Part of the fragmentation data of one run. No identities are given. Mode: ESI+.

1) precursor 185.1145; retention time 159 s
# m/z (Th)	Abundance
83.0196	0.07
98.9756	0.07
111.1162	0.09
120.9526	0.08
125.0946	0.09
138.9915	0.10
148.9565	0.04
152.9666	0.07
160.0443	0.09
161.0839	0.07
161.9685	0.16
175.0269	0.09
176.0242	0.15
179.0023	0.09
181.0311	0.14
185.1106	1.00

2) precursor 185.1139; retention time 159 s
# m/z (Th)	Abundance
84.9617	0.09
95.0831	0.06
127.0517	0.08
127.0910	0.07
144.0012	0.12
153.0075	0.12
164.0261	0.06
170.0576	0.10
181.0258	0.06
185.1149	1.00

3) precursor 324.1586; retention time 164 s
# m/z (Th)	Abundance
88.0737	0.04
165.0809	0.05
179.0819	0.11
190.0754	0.06
191.0780	0.05
191.0948	0.05
193.0568	0.08
194.0613	0.05
195.0861	0.04
202.0757	0.14
203.0823	0.05
205.0647	0.06
206.0985	0.04
207.0777	0.09
207.1092	0.04
215.0861	0.07
217.0991	0.19
226.0719	0.04
231.0803	0.05
233.0586	0.05
233.0949	0.05
236.0982	0.07
253.0339	0.05
260.0811	0.04
262.0909	0.05
273.1194	0.06
281.2547	0.04
285.2901	0.09
288.1827	0.05
292.1709	0.04
293.1745	0.06
306.1467	1.00
306.1807	0.11
307.1473	0.33
322.1377	0.15
324.1575	0.23

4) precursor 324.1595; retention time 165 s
# m/z (Th)	Abundance
83.0837	0.06
100.0743	0.08
102.0937	0.08
105.0333	0.07
126.0352	0.07
136.0098	0.10
139.1093	0.08
165.0670	0.08
167.1482	0.07
181.0842	0.07
191.0867	0.25
196.0750	0.07
196.1025	0.07
202.0791	0.15
204.0882	0.07
207.0680	0.10
215.0815	0.07
223.0685	0.10
230.1049	0.06
231.0785	0.14
232.9530	0.10
245.0947	0.18
251.1247	0.07
254.0835	0.11
255.1182	0.06
258.0903	0.10
274.1229	0.08
276.8711	0.06
288.1382	0.08
294.9267	0.10
298.0684	0.06
306.1512	1.00
307.1489	0.22
308.1642	0.08
322.1440	0.21
324.1586	0.73

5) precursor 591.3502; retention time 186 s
# m/z (Th)	Abundance
91.0542	0.05
117.0695	0.05
155.0871	0.04
178.0781	0.05
191.0847	0.10
202.0796	0.04
203.0847	0.05
204.0936	0.05
205.1009	0.06
218.1102	0.05
233.1323	0.22
278.1900	1.00
279.1931	0.18

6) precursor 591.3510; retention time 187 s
# m/z (Th)	Abundance
91.0523	0.05
105.0683	0.06
155.0813	0.05
178.0755	0.08
189.0686	0.08
191.0854	0.13
205.1007	0.04
218.1048	0.05
233.1308	0.19
234.1326	0.05
278.1905	1.00
279.1943	0.17

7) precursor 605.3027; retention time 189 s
# m/z (Th)	Abundance
84.0133	0.05
91.0509	0.11
115.0565	0.11
117.0479	0.06
117.0706	0.10
132.0189	0.05
136.0740	0.06
153.0696	0.10
155.0836	0.06
178.0396	0.05
178.0763	0.10
179.0623	0.05
179.0862	0.12
192.0936	0.09
203.0901	0.07
204.0902	0.07
205.1216	0.05
208.1185	0.05
216.0908	0.09
218.1013	0.09
219.1047	0.11
228.9007	0.06
231.1196	0.06
233.1323	0.33
278.1922	1.00
279.1934	0.21
340.8341	0.05
342.0976	0.04
351.0749	0.06
556.1782	0.04

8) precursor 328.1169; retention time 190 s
# m/z (Th)	Abundance
156.0794	0.07
168.0793	0.04
170.0947	0.15
198.0898	0.31
226.0807	0.04
240.0633	0.07
254.0795	0.06
282.0737	1.00
283.0781	0.19
300.0878	0.61
301.0881	0.14
328.1163	0.05

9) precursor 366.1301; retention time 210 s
# m/z (Th)	Abundance
95.0107	0.08
132.9574	0.08
226.8641	0.07
297.1684	0.07
298.9598	0.06
322.1096	0.06
325.9570	0.06
334.0984	0.04
366.1259	1.00

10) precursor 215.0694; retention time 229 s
# m/z (Th)	Abundance
90.9512	0.20
91.0482	0.16
115.0556	0.16
132.9577	0.18
146.9700	0.13
168.0675	0.11
174.9509	0.13
182.0975	0.13
184.0833	0.22
184.1114	1.00
192.9740	0.19
203.8034	0.09
204.0638	0.20
209.0907	0.21
211.0541	0.18
212.0682	0.14
212.1022	0.93
213.0673	0.15
215.0700	0.96

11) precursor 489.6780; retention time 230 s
# m/z (Th)	Abundance
184.1114	0.37
185.1136	0.06
212.1066	0.22
213.1110	0.05
240.0678	0.05
256.0647	0.04
258.0805	0.11
268.0960	0.85
269.1002	0.20
274.0741	0.05
276.0906	0.20
280.0647	0.05
286.0754	0.04
286.1061	0.05
292.0851	0.06
294.1003	0.14
298.0736	0.17
310.0935	0.04
314.0869	0.15
316.0862	0.26
328.0994	0.12
333.1127	0.37
334.0956	0.20
342.1172	0.94
343.1189	0.04
360.0763	0.04
388.1062	0.12
489.6790	1.00

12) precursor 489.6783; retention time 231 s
# m/z (Th)	Abundance
184.1114	0.38
185.1141	0.06
212.1068	0.19
213.1110	0.05
240.0710	0.05
256.0634	0.04
258.0807	0.12
268.0965	0.95
269.0992	0.14
274.0752	0.06
276.0895	0.16
280.0654	0.06
286.0762	0.05
286.1041	0.05
292.0851	0.09
294.1015	0.14
298.0767	0.13
310.0970	0.05
314.0855	0.15
316.0851	0.21
317.0902	0.05
328.0989	0.11
333.1121	0.31
334.0955	0.19
342.1172	1.00
343.1197	0.05
388.1068	0.12
489.6778	0.81

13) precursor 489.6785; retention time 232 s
# m/z (Th)	Abundance
184.1106	0.25
212.1059	0.17
258.0797	0.09
268.0974	0.79
269.1022	0.08
276.0905	0.12
292.0867	0.06
294.1007	0.12
298.0732	0.13
310.0921	0.06
314.0863	0.13
315.0907	0.04
316.0890	0.19
328.1040	0.10
333.1133	0.41
333.3153	0.05
334.0952	0.09
335.1140	0.05
342.0696	0.05
342.1177	1.00
343.1242	0.07
388.1078	0.06
489.6786	0.95

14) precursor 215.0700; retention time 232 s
# m/z (Th)	Abundance
74.9309	0.03
84.9956	0.05
109.8935	0.01
113.9633	0.02
131.9076	0.02
131.9307	0.04
133.9681	0.03
134.0093	0.04
147.9822	0.03
149.9402	0.05
152.0227	0.03
167.9445	0.07
168.9558	0.03
169.9477	0.03
172.9739	0.04
173.9591	0.02
173.9862	0.05
179.0082	0.02
184.1151	0.09
185.0924	0.03
192.0047	0.04
198.0486	0.04
199.9124	0.04
204.0635	0.18
206.0625	0.11
208.0669	0.04
209.9807	0.03
210.9940	0.05
212.0760	0.02
212.0984	0.02
213.0632	0.03
215.0701	1.00

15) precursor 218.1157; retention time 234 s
# m/z (Th)	Abundance
103.0047	0.06
131.0516	0.05
133.9682	0.03
156.0871	0.04
160.0806	0.03
162.0923	0.07
173.0142	0.05
175.9084	0.04
176.9783	0.08
184.0398	0.03
184.1067	0.06
188.0913	0.05
189.1190	0.05
190.0459	0.07
190.0873	0.14
190.1282	0.08
195.0168	0.03
195.9885	0.05
203.1369	0.04
204.0660	0.14
204.0910	0.03
206.0637	0.09
209.9293	0.03
213.0249	0.03
213.0686	0.04
214.0486	0.04
215.0696	0.65
216.0994	0.03
218.1161	1.00

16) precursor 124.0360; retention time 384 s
# m/z (Th)	Abundance
95.0601	0.20
98.0066	0.43
106.0161	0.45
124.0367	1.00

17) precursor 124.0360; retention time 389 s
# m/z (Th)	Abundance
81.0657	0.39
89.0006	0.49
98.0006	0.36
100.9530	0.36
110.9473	0.35
124.0374	1.00

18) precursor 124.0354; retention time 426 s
# m/z (Th)	Abundance
88.0027	0.26
97.0131	0.24
106.0168	0.33
113.9659	0.14
124.0367	1.00

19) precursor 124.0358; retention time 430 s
# m/z (Th)	Abundance
88.0054	0.37
90.9480	0.17
100.0078	0.29
124.0345	1.00

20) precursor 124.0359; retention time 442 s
# m/z (Th)	Abundance
106.0149	0.14
107.0077	0.23
107.0484	0.13
109.0109	0.14
124.0362	1.00

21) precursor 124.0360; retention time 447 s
# m/z (Th)	Abundance
81.0649	0.17
112.0377	0.37
114.0302	0.31
124.0389	1.00

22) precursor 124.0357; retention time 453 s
# m/z (Th)	Abundance
82.0625	0.23
88.0036	0.22
107.0633	0.20
124.0372	1.00

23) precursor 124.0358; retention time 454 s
# m/z (Th)	Abundance
123.0947	0.10
123.1119	0.06
123.9282	0.06
123.9661	0.07
124.0363	0.68
124.0866	1.00

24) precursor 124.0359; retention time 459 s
# m/z (Th)	Abundance
83.0580	0.25
89.0007	0.56
92.9476	0.36
124.0346	1.00

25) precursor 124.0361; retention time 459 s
# m/z (Th)	Abundance
106.0171	0.45
124.0347	1.00

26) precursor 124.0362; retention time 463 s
# m/z (Th)	Abundance
97.0091	0.30
124.0357	1.00

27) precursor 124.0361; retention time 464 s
# m/z (Th)	Abundance
121.1032	0.37
124.0362	1.00

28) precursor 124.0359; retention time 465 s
# m/z (Th)	Abundance
83.0592	0.34
84.0422	0.25
106.0603	0.21
124.0363	1.00

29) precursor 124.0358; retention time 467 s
# m/z (Th)	Abundance
97.0098	0.62
124.0376	1.00

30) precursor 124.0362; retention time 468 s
# m/z (Th)	Abundance
97.0092	0.69
124.0376	1.00

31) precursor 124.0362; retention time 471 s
# m/z (Th)	Abundance
83.0592	0.20
124.0372	1.00

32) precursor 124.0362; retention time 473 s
# m/z (Th)	Abundance
96.0835	0.28
124.0373	1.00

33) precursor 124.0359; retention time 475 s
# m/z (Th)	Abundance
123.0540	0.04
123.0738	0.05
123.0890	0.07
124.0352	0.21
124.0854	1.00

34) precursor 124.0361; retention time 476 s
# m/z (Th)	Abundance
83.0600	1.00
124.0364	0.40

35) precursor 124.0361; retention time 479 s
# m/z (Th)	Abundance
83.0755	0.15
124.0338	1.00

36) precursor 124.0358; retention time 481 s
# m/z (Th)	Abundance
83.0597	1.00
84.0400	0.52
101.9488	0.96
115.9678	0.83
124.0379	0.91

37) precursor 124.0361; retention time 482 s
# m/z (Th)	Abundance
107.0603	0.12
124.0348	1.00

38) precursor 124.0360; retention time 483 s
# m/z (Th)	Abundance
123.0918	0.14
124.0356	0.14
124.0864	1.00

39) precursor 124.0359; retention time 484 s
# m/z (Th)	Abundance
122.9159	0.04
123.0921	0.10
123.1472	0.03
124.0381	0.48
124.0859	1.00

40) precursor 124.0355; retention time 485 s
# m/z (Th)	Abundance
79.9952	0.07
124.0382	1.00
